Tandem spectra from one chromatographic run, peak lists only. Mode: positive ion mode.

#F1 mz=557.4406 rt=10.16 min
557.4350 100
265.1950 18
510.2788 16
281.0643 14
162.0489 14
177.1295 13
515.3281 13
404.2009 13
554.8682 12
345.2117 12
260.9295 12
223.1333 12
249.1369 11
388.2476 11
441.2911 10
487.2002 10
117.0877 9
311.1283 9
359.9660 9
323.1425 9
517.7465 9
237.1116 9
536.2687 9
311.2124 8
357.1542 8
216.1776 8
366.1931 8
555.2570 8

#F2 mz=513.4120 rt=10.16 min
513.4114 100
363.7815 9
258.1913 7
323.8218 7
471.1140 7
193.0025 6
292.8257 6
260.8460 6
284.8428 6
240.1516 6
312.1354 6
326.8264 6
374.9213 6
277.7449 6
343.1244 6
453.3148 6
275.2790 6
324.2727 6
471.3383 6
364.7945 6
199.0698 5
425.2826 5
475.4558 5
253.2325 5
284.2660 5
331.1386 5
510.9077 5
256.2593 5

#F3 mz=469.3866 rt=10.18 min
469.3837 100
152.0823 12
149.0189 12
267.2868 12
183.0432 11
189.0160 10
176.0674 9
143.9117 9
144.9317 9
214.1160 9
439.2135 9
133.0823 9
118.0835 9
387.1942 9
400.2655 9
316.3106 9
151.0276 8
244.9281 8
466.3664 8
197.0442 8
379.2365 8
421.2212 8
235.1289 8
263.2398 8
184.8844 8
336.8089 7
369.1161 6
242.9288 6

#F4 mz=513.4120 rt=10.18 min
513.4137 100
426.8061 25
82.0846 15
331.1925 15
186.8006 14
170.0893 13
284.8123 13
291.8193 13
382.7946 13
254.2360 12
336.8042 12
347.3272 12
242.9442 11
301.2911 11
314.8134 11
411.2891 11
511.3206 11
354.8247 11
256.2650 11
425.9670 11
363.7963 10
502.2270 10
196.8601 10
282.0680 10
297.0791 10
274.2802 9
337.2578 9
337.8056 9

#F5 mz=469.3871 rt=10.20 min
469.3828 100
284.8156 16
81.0701 13
285.8028 11
361.8047 11
426.2871 11
294.3160 11
121.0614 10
80.9449 9
134.0219 9
237.0409 9
344.2259 9
467.2640 9
211.0380 9
129.0497 8
388.0552 8
467.5285 8
233.1913 8
378.6870 8
162.0436 8
312.3212 7
241.0918 7
239.9050 7
335.1729 7
426.3363 7
370.1709 7
467.4144 6
148.9800 6

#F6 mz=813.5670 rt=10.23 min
813.5651 100
535.2636 44
534.2573 18
244.1601 11
536.2784 11
526.4708 9
727.9705 9
206.8942 9
515.3013 9
216.1100 9
367.2391 9
215.1613 9
535.3495 9
184.0760 9
350.3118 8
410.9622 8
481.2807 8
167.0925 8
302.1332 8
245.1146 8
421.2289 8
462.7028 8
561.6868 8
117.0918 8
382.7397 8
534.2946 8
547.4702 8
743.5171 8

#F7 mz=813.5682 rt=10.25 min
813.5615 100
535.2697 44
536.2667 18
184.0711 13
255.0915 10
544.9274 10
203.1196 9
294.9917 9
810.5927 9
615.6105 9
233.1703 9
537.2778 9
514.4158 8
366.1875 8
419.2473 8
477.2106 8
87.0431 8
475.2932 8
175.1316 7
295.9005 7
90.9814 7
478.9143 7
536.3812 7
494.6545 7
534.2621 7
646.9941 7
472.9385 7
534.3069 7

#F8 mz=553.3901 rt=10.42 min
553.3911 100
550.6284 37
551.6295 24
191.0218 17
157.1169 16
327.1927 14
232.9788 14
177.0658 13
219.2071 13
423.2840 13
511.4509 13
162.9051 13
307.1226 13
334.2419 12
229.9967 11
551.3768 11
281.7676 11
169.0409 11
358.1500 10
530.3508 10
309.3248 10
153.9092 10
278.9617 10
385.1820 10
200.8630 9
244.8597 9
311.1454 9
263.2495 9

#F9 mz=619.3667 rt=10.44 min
619.3654 100
616.5797 21
239.1384 16
140.0693 16
87.0451 15
120.9911 15
221.0292 14
617.5841 14
175.1897 14
244.9182 13
481.2604 13
353.3501 13
90.9739 12
435.9233 12
197.0744 12
105.1109 12
163.9161 12
370.7478 11
284.8064 11
351.1787 11
417.3371 11
291.2348 11
616.6574 10
617.4059 10
447.3821 10
80.9429 10
224.0986 10
258.8584 10

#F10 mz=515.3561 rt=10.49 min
515.3511 100
256.2648 24
181.9552 16
206.0741 15
469.3004 15
471.2979 15
345.2290 15
452.4080 14
256.9366 13
323.1736 13
451.0096 13
427.3046 12
229.0716 12
363.7841 12
363.1653 12
512.4932 12
170.0526 12
312.8195 12
134.0216 11
459.2920 11
140.9742 11
185.8993 11
348.1827 11
284.2885 11
399.1558 11
176.0723 10
353.2306 10
271.1610 10

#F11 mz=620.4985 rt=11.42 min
620.5026 100
604.4609 61
176.0631 40
618.4803 31
618.3752 30
573.3534 30
617.4102 27
508.4519 25
247.9746 24
260.9395 24
367.0455 24
346.8979 24
158.9607 23
481.2679 23
217.1497 23
617.9025 23
384.1767 22
483.2191 22
506.8619 22
468.6786 22
508.3040 22
284.9068 20
393.3125 20
400.7748 20
202.1150 20
578.4733 19
316.1909 19
617.3146 19

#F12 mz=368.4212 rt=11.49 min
368.4238 100
324.3226 39
325.3296 16
338.2414 13
162.0448 12
170.9315 11
218.8346 11
124.1152 10
95.0838 10
156.0758 10
144.1395 9
82.9434 9
186.8888 9
324.3699 8
164.9296 8
210.0959 8
339.8372 7
190.1064 7
183.1816 7
349.8443 7
136.1788 7
296.1694 6
266.1775 6
230.9787 5
231.1488 5
48.0692 4

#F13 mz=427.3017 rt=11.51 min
427.3008 100
90.9756 25
158.9653 22
371.1578 14
134.0304 13
403.7510 12
132.9854 12
236.9511 12
82.9455 11
134.9998 11
406.9447 11
386.9695 11
191.1858 11
425.3661 11
312.7485 11
347.2144 11
200.1949 11
216.9223 10
408.3374 10
311.2886 10
346.1151 10
221.0050 9
378.2482 9
176.9883 9
224.9827 9
206.8877 9
196.8675 9
176.0639 9

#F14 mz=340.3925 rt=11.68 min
340.3931 100
80.9463 12
251.1633 11
134.0190 10
296.2902 9
184.8893 8
124.1157 7
280.0106 7
111.9584 7
216.9194 7
299.1645 7
241.0815 7
337.3293 7
255.0627 6
300.9585 6
303.1385 6
265.2453 6
305.1805 6
71.0897 5
337.7858 5
273.8676 5

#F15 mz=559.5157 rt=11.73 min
559.5154 100
515.3172 24
557.4169 19
330.1978 17
252.9662 17
547.9443 16
300.1943 16
515.4138 15
459.7270 14
233.1089 14
294.8864 14
300.8836 14
281.0069 13
276.8867 13
333.0830 13
457.2752 13
184.8898 13
217.9196 13
90.9759 12
140.0506 12
456.5104 11
225.1087 11
132.9858 11
320.9406 11
533.3114 11
226.9512 10
352.7976 10
216.1683 10

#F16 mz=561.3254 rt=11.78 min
561.3252 100
559.5200 83
559.3774 42
486.1777 19
80.9514 18
358.1574 16
226.9530 15
515.3186 15
230.0087 13
211.0581 13
135.0017 13
201.0461 12
158.9686 12
509.4970 12
123.1128 11
172.9791 11
355.2890 11
436.7921 11
497.0198 11
244.8420 11
371.1965 11
494.8418 11
90.9751 11
190.9668 11
516.3260 11
261.9930 10
301.0012 10
475.4031 10

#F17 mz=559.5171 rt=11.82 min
559.5193 100
218.9187 21
158.0401 18
235.1227 15
485.3672 15
404.1523 14
183.0647 14
282.0746 14
423.0426 14
90.9760 14
162.9913 13
310.9315 13
216.9215 13
355.1917 13
374.0668 13
405.1040 12
200.9559 12
224.0693 12
557.4351 12
209.1190 12
406.1649 11
158.9686 11
320.0371 11
372.1584 11
216.9701 11
285.8195 11
330.8416 11
215.1818 11

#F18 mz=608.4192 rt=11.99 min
608.4203 100
605.4230 22
387.0797 20
98.9215 18
606.4052 17
231.0525 17
97.0620 15
371.1650 15
132.9879 14
336.8116 14
476.3039 14
353.1221 13
566.9653 13
176.0274 13
501.2065 13
321.2894 12
406.9135 12
605.5320 12
90.9815 12
256.9302 12
332.9738 12
200.9470 12
359.2823 12
213.0144 12
232.9721 11
87.0414 11
158.0248 11
355.0747 11

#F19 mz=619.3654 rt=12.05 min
619.3658 100
612.9354 26
185.9831 22
107.9692 21
309.0266 20
163.0074 19
346.8963 18
480.9830 18
190.9653 18
551.0374 17
134.0168 17
277.1079 17
190.9003 16
243.9855 16
324.9051 16
188.0518 16
488.3218 16
168.0957 15
542.6793 14
296.8177 14
378.9835 14
482.7808 14
202.1162 14
226.9522 13
250.9242 13
257.0542 13
217.1393 13
472.7354 13

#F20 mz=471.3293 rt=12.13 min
471.3263 100
435.6917 16
176.0617 14
427.2821 13
227.1955 13
200.9531 13
164.9054 12
250.8872 11
265.1719 11
116.0466 11
134.0195 11
316.8410 11
287.1787 11
216.8295 10
324.2686 10
349.1669 10
469.4492 10
351.1719 10
469.3905 10
115.9631 10
216.9232 9
269.9027 9
310.8298 9
177.0869 8
339.1915 8
405.2240 8
107.9651 8
373.2790 8

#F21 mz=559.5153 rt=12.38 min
559.5126 100
162.9990 26
515.3204 24
216.9241 18
310.8347 18
218.9170 18
295.1867 15
284.8116 14
208.8859 13
339.1506 13
90.9758 12
516.4067 12
520.8205 12
233.9229 12
337.9765 12
162.0510 11
175.0345 11
221.8424 11
355.1235 11
424.2037 11
148.0374 11
185.8884 11
184.9708 11
352.8048 11
442.2798 11
120.0026 10
172.1718 10
195.0953 10

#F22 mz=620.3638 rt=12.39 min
216.9254 100
620.3729 39
618.4396 32
446.9449 31
206.1397 29
434.9817 28
539.0093 27
554.0846 27
220.9997 26
583.0192 26
597.5317 26
90.9777 26
503.9875 25
536.8701 25
617.9232 25
287.0570 25
323.9638 24
371.2302 23
270.9744 23
314.0654 23
320.8621 23
452.8182 23
174.0471 22
415.9453 21
369.8450 21
483.3013 21
617.3734 21
120.9824 20

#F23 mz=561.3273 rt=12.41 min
561.3229 100
559.3779 62
559.5177 55
515.3153 18
265.1685 14
383.4556 14
240.9589 13
158.0325 13
162.9985 13
300.9940 12
381.9662 12
218.9156 12
437.1907 12
158.9742 12
491.0327 11
189.1607 11
516.4164 11
558.2388 11
225.1088 11
150.1078 10
160.0330 10
290.9651 10
317.0673 10
166.1047 10
226.9541 10
279.1507 10
389.2579 10
174.9690 9

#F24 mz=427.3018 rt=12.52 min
427.3029 100
135.0014 19
425.3662 17
357.1456 12
230.9892 10
162.9936 10
187.1128 9
295.1902 9
158.9673 9
90.9746 9
226.9459 8
352.2301 8
185.8885 8
345.2303 8
255.8883 8
423.7045 8
136.1193 8
425.3004 8
190.0227 7
296.8969 7
357.1907 7
101.0564 7
150.0200 7
425.5027 7
82.9439 7
190.9033 7
299.2307 7
197.0745 6

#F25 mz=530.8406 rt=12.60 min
226.9499 100
158.9635 40
90.9757 13
343.2377 13
164.0003 12
208.9148 12
216.9172 12
148.9774 11
134.9984 11
312.0398 11
337.9074 11
488.3976 11
416.1039 10
366.9229 10
450.9973 10
233.9140 10
392.8980 10
294.9412 10
198.8506 9
295.9320 9
325.0240 9
487.3658 9
106.9676 9
304.9800 9
271.9900 9
447.0252 8
462.8822 8
227.9840 8

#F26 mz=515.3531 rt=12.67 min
515.3541 100
176.0647 25
162.0564 23
513.3893 20
296.1891 16
476.7654 16
149.0311 15
210.0488 15
469.3267 15
283.3249 15
163.0067 14
271.0079 14
432.2179 14
283.2646 14
472.9967 13
90.9742 13
312.1352 13
284.2658 13
132.9815 12
256.2626 12
305.1473 12
172.1332 12
266.1669 12
367.3349 12
381.7881 11
161.0180 11
243.9338 11
312.9435 11

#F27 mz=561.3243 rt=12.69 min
559.5184 100
559.3832 90
561.3257 83
158.9659 30
336.9871 29
162.9962 27
176.0644 25
559.4567 22
457.2623 20
82.9439 20
162.0509 18
226.9530 17
515.3167 17
212.2175 17
456.9606 17
90.9758 16
145.1110 15
428.1928 15
197.9825 15
232.8965 15
497.2762 15
184.0663 14
469.4098 14
350.3487 14
300.0427 14
184.8898 14
526.3427 14
185.9021 13

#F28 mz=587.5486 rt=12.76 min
587.5470 100
392.0423 15
158.9647 14
113.0951 14
96.9248 13
226.9520 13
372.2528 12
178.1698 12
383.0030 12
184.8894 11
243.2562 11
294.9915 11
222.9807 10
397.2430 10
416.9993 10
385.1847 10
474.7470 10
271.0819 10
286.8106 10
230.9856 9
120.9874 9
163.0491 9
209.9182 9
216.9192 9
358.8788 9
389.1038 9
264.2686 9
415.0086 8

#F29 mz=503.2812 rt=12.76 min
503.2810 100
457.2709 21
399.2503 18
458.2735 16
389.2175 15
184.8884 13
140.9740 13
501.3755 13
284.9721 13
371.1597 12
168.9834 12
170.9582 12
354.2356 12
163.9947 11
176.0640 11
501.3170 11
132.9854 10
336.2496 10
174.0153 10
467.3007 10
104.9925 10
243.1105 10
260.0939 10
358.1974 10
252.8722 9
411.3034 9
459.3465 9
501.4594 9

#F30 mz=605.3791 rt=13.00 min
537.3932 100
538.3958 38
603.4039 35
539.4047 18
143.0159 15
399.3022 15
539.0964 12
268.9784 11
277.2171 10
322.3125 10
380.2112 10
230.9797 10
411.2674 9
462.2912 9
603.3372 9
287.7946 9
179.1318 9
281.0497 9
285.0092 8
581.3493 8
535.8658 8
399.2307 7
540.3941 7
538.8333 7
431.9599 6
537.3071 6
602.3464 6
355.0706 6

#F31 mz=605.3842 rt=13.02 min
537.3935 100
603.4078 76
538.3962 35
539.4000 23
221.1842 18
435.2247 17
265.1114 15
475.2748 15
303.0128 14
482.1292 14
603.3218 14
558.4620 13
226.9657 12
286.2845 12
602.5798 11
557.4760 11
524.9918 10
487.5962 10
499.0490 10
541.4149 10
531.8231 9
601.4483 9
603.5229 9
352.2133 9
545.8087 8
264.1542 7
603.5806 6
540.4374 6

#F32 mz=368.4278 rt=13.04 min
368.4294 100
324.3305 33
183.1842 14
189.1210 9
325.3326 9
253.9017 8
197.1263 7
260.1639 6
119.0821 6
272.1593 6
349.3327 5
268.2740 5
183.2058 5
230.1429 5
214.1231 5
301.1239 5
271.1698 4
325.3706 4
111.9029 4
342.2209 4
366.8571 3

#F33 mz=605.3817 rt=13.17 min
537.3919 100
603.4116 35
538.4031 28
200.9574 20
226.9502 20
352.8084 11
346.1714 10
190.0445 10
416.8499 10
104.1045 10
333.2387 10
540.3900 10
336.9394 9
603.3622 9
217.0780 9
216.9286 8
267.9462 8
332.8179 8
371.1689 8
213.0173 8
539.4524 8
352.8383 8
218.9153 7
422.7841 7
600.4263 7
158.9582 7
207.0311 7
268.8418 7

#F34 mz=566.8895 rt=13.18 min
226.9523 100
90.9753 45
158.9663 35
362.9288 25
459.5402 12
530.3142 12
401.0056 11
263.1560 11
565.3256 11
161.1819 11
177.0209 10
123.1150 10
228.9578 10
436.8670 10
210.1956 10
294.0410 10
311.3128 9
360.7581 9
564.6121 9
159.9663 9
325.1033 9
328.9173 9
363.0990 9
382.0598 9
227.9561 8
258.8558 8
250.8873 8
564.2390 8

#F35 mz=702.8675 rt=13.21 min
226.9517 100
362.9260 26
158.9626 16
90.9793 10
294.9373 9
430.9158 9
296.8639 8
537.3839 8
227.9540 6
294.8636 5
66.0603 5
699.9575 5
362.8498 5
159.9656 5
254.1541 5
319.2205 5
336.9483 5
227.0014 4
363.8425 4
284.2294 4
437.2212 4
583.7947 4
657.0633 4
207.8824 4
273.8958 4
498.8923 4
176.9842 4
584.0926 4

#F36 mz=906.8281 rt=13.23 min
226.9528 100
498.9027 37
634.8735 33
430.9163 28
566.8990 23
294.9411 20
162.0666 18
501.9986 17
336.9370 16
90.9761 16
449.9058 15
184.0701 15
363.9333 15
428.7744 15
746.7474 15
702.8250 15
216.9256 14
326.9451 14
99.0822 14
420.8791 14
352.9022 14
465.2129 13
275.8301 13
626.5221 13
566.8624 13
744.8311 13
828.6541 13
189.1803 12

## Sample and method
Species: Mus musculus
Instrument: maXis
Study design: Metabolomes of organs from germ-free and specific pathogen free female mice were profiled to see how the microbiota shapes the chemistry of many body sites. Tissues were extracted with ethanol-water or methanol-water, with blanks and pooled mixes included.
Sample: extract: methanol-water (1:1); method: extraction methanol-water (1:1); C18 positive ESI; genotype: germ free; sex: female; health: healthy
Title: 3D Germ Free and Specific Pathogen Free Mice
